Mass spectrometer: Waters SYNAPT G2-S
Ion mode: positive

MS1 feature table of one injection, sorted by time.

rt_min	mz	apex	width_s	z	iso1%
11.51	831.675	2.9e2	25	-	-
11.51	327.251	2.7e2	36	-	-
11.51	677.476	1.7e2	40	-	-
11.57	329.192	3.6e2	61	-	-
11.57	834.741	2.9e2	52	-	-
11.57	156.080	2.8e2	40	-	-
11.57	279.158	2.4e2	28	-	-
11.57	244.121	2.2e2	28	-	-
11.63	271.152	1.2e3	127	-	-
11.63	514.872	7.3e2	145	-	-
11.63	792.765	5.3e2	56	-	-
11.63	259.151	5.0e2	16	-	-
11.63	126.078	3.9e2	109	-	-
11.63	155.155	3.0e2	72	-	-
11.63	126.088	2.5e2	40	-	-
11.63	243.943	2.4e2	51	-	-
11.71	677.440	1.5e3	20	-	-
11.71	640.445	1.3e3	25	-	-
11.71	216.837	4.9e2	84	-	-
11.71	546.824	4.1e2	64	-	-
11.71	107.061	4.0e2	100	-	-
11.71	232.170	2.8e2	31	-	-
11.71	509.096	2.3e2	31	-	-
11.71	445.166	2.1e2	56	-	-
11.76	357.146	2.7e3	40	1	26
11.76	425.134	5.9e2	36	-	-
11.76	441.106	5.5e2	23	-	-
11.76	250.179	3.6e2	51	-	-
11.76	312.259	3.3e2	64	-	-
11.76	362.151	3.2e2	28	-	-
11.76	191.129	3.1e2	148	-	-
11.76	184.112	2.9e2	108	-	-
11.84	373.120	1.5e3	40	1	25
11.84	234.896	4.9e2	35	-	-
11.84	389.092	4.6e2	71	-	-
11.84	557.092	3.4e2	21	-	-
11.84	448.888	3.4e2	48	-	-
11.84	624.848	3.2e2	36	-	-
11.84	167.118	3.1e2	152	-	-
11.84	271.115	2.8e2	79	-	-
11.84	353.206	2.5e2	41	-	-
11.84	113.071	2.1e2	28	-	-
11.90	130.065	7.6e2	56	-	-
11.90	220.112	5.4e2	107	-	-
11.90	333.152	4.3e2	28	-	-
11.90	120.081	3.1e2	104	-	-
11.90	846.705	2.6e2	23	-	-
11.98	111.092	1.1e3	144	-	-
11.98	236.166	6.8e2	76	-	-
11.98	469.326	5.9e2	23	-	-
11.98	381.109	5.9e2	253	-	-
11.98	150.977	4.6e2	89	-	-
11.98	245.136	4.6e2	216	-	-
11.98	358.152	3.4e2	20	-	-
11.98	493.121	3.1e2	35	-	-
11.98	380.899	2.9e2	40	-	-
11.98	338.107	2.9e2	48	-	-
11.98	159.099	2.7e2	48	-	-
11.98	243.084	2.5e2	51	-	-
11.98	136.076	2.4e2	40	-	-
12.04	354.284	8.1e2	135	-	-
12.04	485.304	6.4e2	31	-	-
12.04	410.849	4.7e2	132	-	-
12.04	161.107	3.8e2	31	-	-
12.04	352.103	3.7e2	132	-	-
12.04	165.138	3.6e2	64	-	-
12.04	179.117	3.5e2	69	-	-
12.04	204.124	2.4e2	71	-	-
12.04	420.877	2.3e2	40	-	-
12.04	642.822	2.3e2	51	-	-
12.04	155.118	1.7e2	33	-	-
12.09	355.152	8.1e2	20	-	-
12.09	669.465	6.6e2	15	-	-
12.09	371.126	4.0e2	20	-	-
12.09	114.894	3.7e2	140	-	-
12.09	614.810	3.1e2	64	-	-
12.09	204.149	3.0e2	44	-	-
12.09	377.175	2.5e2	43	-	-
12.09	413.322	2.5e2	67	-	-
12.09	203.129	2.4e2	24	-	-
12.09	400.218	2.4e2	20	-	-
12.09	406.172	2.0e2	23	-	-
12.09	472.810	1.7e2	64	-	-
12.17	162.103	8.4e2	241	-	-
12.17	333.094	6.6e2	56	-	-
12.17	227.126	5.2e2	59	-	-
12.17	436.852	3.8e2	21	-	-
12.17	478.829	3.7e2	51	-	-
12.17	313.232	3.5e2	28	-	-
12.17	152.022	3.1e2	28	-	-
12.17	124.923	3.0e2	108	-	-
12.17	141.102	2.5e2	24	-	-
12.17	128.953	2.3e2	28	-	-
12.17	352.099	2.2e2	36	-	-
12.23	110.072	9.0e2	208	-	-
12.23	218.108	7.3e2	135	-	-
12.23	290.074	5.7e2	105	-	-
12.23	718.829	5.1e2	31	-	-
12.23	190.135	3.9e2	64	-	-
12.23	164.107	3.6e2	112	-	-
